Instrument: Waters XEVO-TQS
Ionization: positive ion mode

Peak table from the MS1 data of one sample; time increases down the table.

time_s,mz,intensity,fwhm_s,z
418,388.080,7.2e6,104,-
418,539.790,6.5e6,16,-
418,387.952,6.3e6,35,-
418,564.306,6.0e6,16,-
418,388.528,5.6e6,28,-
421,711.398,7.2e6,32,-
421,124.259,7.2e6,25,-
421,474.178,6.6e6,47,-
421,623.067,6.2e6,38,-
421,402.611,6.1e6,38,-
421,459.839,5.9e6,41,-
424,608.088,5.9e6,32,-
427,622.810,5.5e6,35,-
430,490.629,7.3e6,41,-
430,326.113,6.4e6,38,-
430,540.622,6.1e6,38,-
430,578.836,5.9e6,51,-
433,711.270,7.0e6,210,-
433,798.639,6.9e6,44,-
433,623.131,5.7e6,25,-
437,606.296,7.6e6,114,-
437,240.522,6.9e6,32,-
437,584.789,6.6e6,35,-
437,606.552,5.3e6,41,-
440,606.104,6.4e6,104,-
440,652.190,5.5e6,25,-
443,562.513,7.6e6,95,-
443,518.474,7.0e6,148,-
443,487.813,5.9e6,44,-
443,518.090,5.8e6,22,-
443,520.202,5.4e6,54,-
446,496.390,7.0e6,41,-
446,474.498,6.5e6,35,-
449,388.144,6.7e6,89,-
449,326.498,5.8e6,22,-
452,583.893,6.2e6,22,-
456,562.449,6.7e6,57,-
459,584.597,6.9e6,47,-
459,496.262,6.5e6,146,-
462,562.705,5.9e6,25,-
462,358.121,5.8e6,28,-
465,540.110,7.3e6,160,-
465,584.085,6.8e6,127,-
465,562.129,6.7e6,149,-
465,388.208,6.5e6,35,-
468,798.703,6.8e6,47,-
468,578.964,6.0e6,32,-
471,518.090,7.3e6,28,-
471,517.962,6.2e6,32,-
471,623.194,6.0e6,35,-
471,584.725,5.6e6,25,-
471,608.088,5.5e6,28,-
475,623.323,5.4e6,19,-
475,651.934,5.4e6,25,-
478,623.067,7.2e6,99,-
478,579.028,6.3e6,35,-
478,496.454,6.2e6,54,-
481,474.114,7.0e6,57,-
481,474.242,6.9e6,63,-
481,474.434,6.7e6,41,-
481,607.960,6.5e6,38,-
481,123.811,6.2e6,32,-
481,652.190,6.1e6,28,-
481,430.137,5.9e6,13,-
484,123.683,5.9e6,32,-
487,402.611,5.9e6,44,-
494,388.016,6.4e6,35,-
494,518.538,5.5e6,16,-
500,628.443,7.4e6,117,-
500,797.743,7.1e6,94,-
500,608.408,7.1e6,56,-
500,562.578,6.9e6,70,-
500,534.989,6.1e6,32,-
500,518.602,5.7e6,35,-
500,798.895,5.3e6,44,-
506,446.589,7.7e6,52,-
506,564.242,6.9e6,163,-
506,606.168,6.9e6,35,-
506,666.912,6.8e6,71,-
506,584.021,6.5e6,79,-
509,607.960,7.7e6,40,-
509,623.259,7.7e6,62,-
509,754.666,7.4e6,141,-
509,607.896,7.2e6,62,-
509,651.934,6.9e6,34,-
509,490.693,6.9e6,52,-
509,578.900,6.5e6,72,-
509,651.870,6.1e6,37,-
509,489.605,6.0e6,47,-
509,799.023,5.7e6,25,-
513,606.488,6.9e6,25,-
513,607.768,6.4e6,38,-
513,490.757,5.9e6,52,-
516,564.306,7.7e6,72,-
516,564.050,7.5e6,56,-
516,607.832,7.1e6,59,-
516,534.797,7.0e6,62,-
516,608.216,6.7e6,55,-
516,579.220,6.7e6,61,-
516,753.642,6.3e6,22,-
516,535.053,6.0e6,40,-
519,579.028,7.8e6,36,-
519,754.795,7.6e6,42,-
519,608.088,7.6e6,40,-
519,622.810,7.5e6,106,-
519,534.925,7.2e6,43,-
519,711.334,7.1e6,68,-
519,652.254,7.0e6,24,-
519,652.126,6.8e6,50,-
519,622.938,6.6e6,34,-
519,754.730,6.6e6,75,-
519,667.360,6.6e6,39,-
519,579.284,6.5e6,22,-
519,652.382,6.4e6,69,-
519,139.113,6.2e6,34,-
519,608.472,6.2e6,28,-
519,540.046,6.0e6,56,-
519,519.946,5.9e6,34,-
519,652.190,5.8e6,34,-
522,623.194,7.7e6,53,-
522,623.002,7.5e6,74,-
522,667.040,6.6e6,50,-
522,578.964,6.5e6,53,-
522,623.323,6.3e6,31,-
522,520.267,6.3e6,31,-
522,358.057,6.3e6,16,-
522,519.818,5.7e6,19,-
525,622.746,7.7e6,131,-
525,118.433,7.6e6,148,-
525,584.661,6.7e6,28,-
525,520.138,6.6e6,39,-
525,798.767,6.4e6,47,-
525,519.882,6.1e6,28,-
528,578.772,7.3e6,166,-
528,651.998,7.3e6,39,-
528,535.245,7.2e6,25,-
528,520.075,6.9e6,37,-
528,535.117,6.7e6,50,-
528,491.013,6.0e6,31,-
528,535.437,5.9e6,31,-
528,520.010,5.6e6,25,-
532,667.232,7.6e6,75,-
532,666.784,7.5e6,74,-
532,563.986,7.4e6,103,-
532,564.370,6.6e6,56,-
532,474.434,6.6e6,30,-
532,139.049,6.4e6,24,-
532,667.296,6.3e6,27,-
537,608.344,7.3e6,99,-
537,608.280,7.1e6,103,-
537,520.202,6.5e6,80,-
540,474.306,6.5e6,23,-
540,358.185,6.5e6,21,-
546,358.249,6.4e6,23,-
546,562.129,5.9e6,27,-
552,358.121,6.4e6,33,-
555,388.400,6.9e6,24,-
558,606.360,6.9e6,31,-
561,474.178,7.6e6,106,-
565,798.831,6.9e6,31,-
568,583.893,6.3e6,37,-
574,628.251,7.4e6,25,-
580,542.350,7.3e6,16,-
583,562.513,7.0e6,16,-
596,473.986,7.0e6,22,-
609,518.026,7.4e6,22,-
615,711.398,7.6e6,41,-
621,445.693,7.6e6,32,-
625,517.898,7.7e6,28,-
625,628.507,7.7e6,47,-
647,562.001,7.6e6,19,-
659,473.858,7.7e6,16,-
659,628.699,7.6e6,28,-
663,388.592,7.2e6,25,-
688,540.750,7.6e6,35,-
688,408.309,7.4e6,13,-
691,650.398,7.8e6,28,-
691,683.746,7.2e6,22,-
697,540.942,7.6e6,28,-
701,578.708,7.1e6,19,-
713,606.040,7.5e6,51,-
716,621.658,7.7e6,16,-
720,598.935,7.8e6,38,-
720,643.037,7.6e6,44,-
720,686.947,7.5e6,28,-
720,528.012,7.2e6,28,-
729,683.938,7.6e6,25,-
729,562.642,7.4e6,41,-
732,599.127,7.1e6,16,-
742,585.045,7.4e6,47,-
745,643.229,6.8e6,25,-
748,584.981,7.7e6,51,-
748,517.898,7.1e6,22,-
757,518.026,7.7e6,54,-
757,488.133,7.6e6,41,-
761,797.807,6.9e6,32,-
767,533.645,7.5e6,22,-
773,754.602,7.6e6,19,-
783,518.602,7.7e6,28,-
792,555.152,7.1e6,35,-
